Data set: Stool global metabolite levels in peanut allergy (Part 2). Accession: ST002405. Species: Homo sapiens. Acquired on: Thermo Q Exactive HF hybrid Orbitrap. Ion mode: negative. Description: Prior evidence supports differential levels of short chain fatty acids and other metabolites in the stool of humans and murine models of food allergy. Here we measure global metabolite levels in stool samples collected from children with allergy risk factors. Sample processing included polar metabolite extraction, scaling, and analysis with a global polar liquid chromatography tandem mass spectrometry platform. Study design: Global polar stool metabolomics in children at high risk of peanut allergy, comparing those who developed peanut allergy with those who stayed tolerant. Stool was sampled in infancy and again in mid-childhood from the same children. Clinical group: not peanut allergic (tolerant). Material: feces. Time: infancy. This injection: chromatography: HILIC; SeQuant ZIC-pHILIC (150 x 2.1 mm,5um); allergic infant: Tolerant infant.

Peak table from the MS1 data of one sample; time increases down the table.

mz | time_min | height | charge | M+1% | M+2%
151.0394 | 19.31 | 4.3e4 | - | - | -
153.1118 | 19.33 | 1.1e5 | - | - | -
117.0185 | 19.33 | 6.0e4 | - | - | -
291.0550 | 19.33 | 4.6e4 | - | - | -
254.9815 | 19.36 | 1.1e5 | 1 | 5 | 2
145.0661 | 19.36 | 5.7e4 | - | - | -
89.0078 | 19.40 | 4.3e4 | - | - | -
145.1281 | 19.40 | 4.0e4 | - | - | -
128.0346 | 19.42 | 5.4e4 | - | - | -
143.1072 | 19.44 | 1.7e5 | - | - | -
94.9631 | 19.44 | 4.1e4 | - | - | -
89.0083 | 19.51 | 5.2e4 | - | - | -
93.0003 | 19.53 | 7.9e4 | - | - | -
98.0237 | 19.53 | 4.2e4 | - | - | -
94.9918 | 19.55 | 7.4e4 | - | - | -
552.2281 | 19.55 | 5.0e4 | - | - | -
96.9590 | 19.59 | 4.1e4 | - | - | -
134.9604 | 19.72 | 8.1e4 | - | - | -
129.1026 | 19.78 | 6.1e4 | - | - | -
89.0387 | 19.83 | 4.8e4 | - | - | -
122.9667 | 19.85 | 1.2e5 | - | - | -
94.9918 | 19.85 | 7.9e4 | - | - | -
89.0080 | 19.91 | 4.6e4 | - | - | -
122.9668 | 19.94 | 1.2e5 | - | - | -
128.0346 | 20.00 | 4.7e4 | - | - | -
105.9350 | 20.00 | 4.4e4 | - | - | -
153.0663 | 20.06 | 4.2e4 | - | - | -
89.0084 | 20.11 | 4.8e4 | - | - | -
95.9792 | 20.17 | 6.3e4 | - | - | -
133.0862 | 20.17 | 4.1e4 | - | - | -
145.0976 | 20.21 | 8.6e4 | - | - | -
94.9919 | 20.26 | 8.5e4 | - | - | -
76.9689 | 20.26 | 4.6e4 | - | - | -
172.9574 | 20.28 | 1.4e5 | - | - | -
76.9902 | 20.28 | 4.6e4 | - | - | -
96.9763 | 20.28 | 4.0e4 | - | - | -
129.0550 | 20.30 | 4.6e4 | - | - | -
131.0819 | 20.32 | 6.2e4 | - | - | -
130.0866 | 20.34 | 1.4e5 | - | - | -
128.0346 | 20.34 | 4.5e4 | - | - | -
115.0756 | 20.36 | 1.8e5 | - | - | -
195.0858 | 20.36 | 1.1e5 | - | - | -
129.1026 | 20.36 | 5.8e4 | - | - | -
101.0598 | 20.45 | 1.3e5 | - | - | -
94.9920 | 20.47 | 9.8e4 | - | - | -
89.0085 | 20.49 | 4.6e4 | - | - | -
129.1025 | 20.54 | 6.1e4 | - | - | -
101.0234 | 20.56 | 7.3e4 | - | - | -
91.0389 | 20.56 | 6.0e4 | - | - | -
89.0384 | 20.56 | 5.2e4 | - | - | -
143.1071 | 20.60 | 2.0e5 | - | - | -
121.0287 | 20.60 | 1.9e5 | - | - | -
94.9918 | 20.73 | 1.0e5 | - | - | -
96.9687 | 20.75 | 1.3e5 | - | - | -
235.9532 | 20.75 | 4.1e4 | - | - | -
129.1026 | 20.80 | 4.6e4 | - | - | -
117.0185 | 20.82 | 4.3e4 | - | - | -
93.0179 | 20.82 | 4.2e4 | - | - | -
89.0080 | 20.88 | 5.0e4 | - | - | -
128.0346 | 20.97 | 4.0e4 | - | - | -
143.1071 | 20.99 | 1.8e5 | - | - | -
129.0550 | 21.01 | 4.3e4 | - | - | -
128.0346 | 21.12 | 4.6e4 | - | - | -
129.1026 | 21.16 | 4.9e4 | - | - | -
89.0387 | 21.23 | 5.2e4 | - | - | -
130.0866 | 21.27 | 1.4e5 | - | - | -
117.0185 | 21.29 | 4.9e4 | - | - | -
134.9604 | 21.40 | 9.5e4 | - | - | -
89.0384 | 21.42 | 5.1e4 | - | - | -
93.0178 | 21.42 | 4.4e4 | - | - | -
101.0598 | 21.47 | 1.2e5 | - | - | -
96.9687 | 21.62 | 1.5e5 | - | - | -
116.0708 | 21.62 | 1.0e5 | - | - | -
101.0234 | 21.62 | 7.3e4 | - | - | -
143.1071 | 21.69 | 1.9e5 | 1 | 5 | -
89.0388 | 21.71 | 5.4e4 | - | - | -
93.0178 | 21.71 | 4.2e4 | - | - | -
122.9667 | 21.75 | 1.3e5 | - | - | -
128.0345 | 21.75 | 4.2e4 | - | - | -
96.9764 | 21.75 | 4.1e4 | - | - | -
105.9351 | 21.80 | 4.7e4 | - | - | -
89.0084 | 21.86 | 5.3e4 | - | - | -
130.0866 | 21.91 | 1.4e5 | - | - | -
129.0549 | 21.91 | 4.6e4 | - | - | -
87.0078 | 21.91 | 4.4e4 | - | - | -
89.0383 | 21.95 | 5.1e4 | - | - | -
96.9591 | 22.02 | 4.1e4 | - | - | -
89.0083 | 22.13 | 5.4e4 | - | - | -
129.0549 | 22.13 | 4.7e4 | - | - | -
105.9350 | 22.13 | 4.2e4 | - | - | -
101.0597 | 22.15 | 9.7e4 | - | - | -
89.0388 | 22.21 | 4.8e4 | - | - | -
128.0344 | 22.21 | 4.2e4 | - | - | -
143.1071 | 22.26 | 1.8e5 | - | - | -
247.9117 | 22.26 | 5.4e4 | - | - | -
128.0346 | 22.28 | 4.1e4 | - | - | -
94.9918 | 22.37 | 2.0e5 | - | - | -
117.0185 | 22.43 | 5.1e4 | - | - | -
101.0598 | 22.50 | 1.1e5 | - | - | -
89.0387 | 22.50 | 5.4e4 | - | - | -
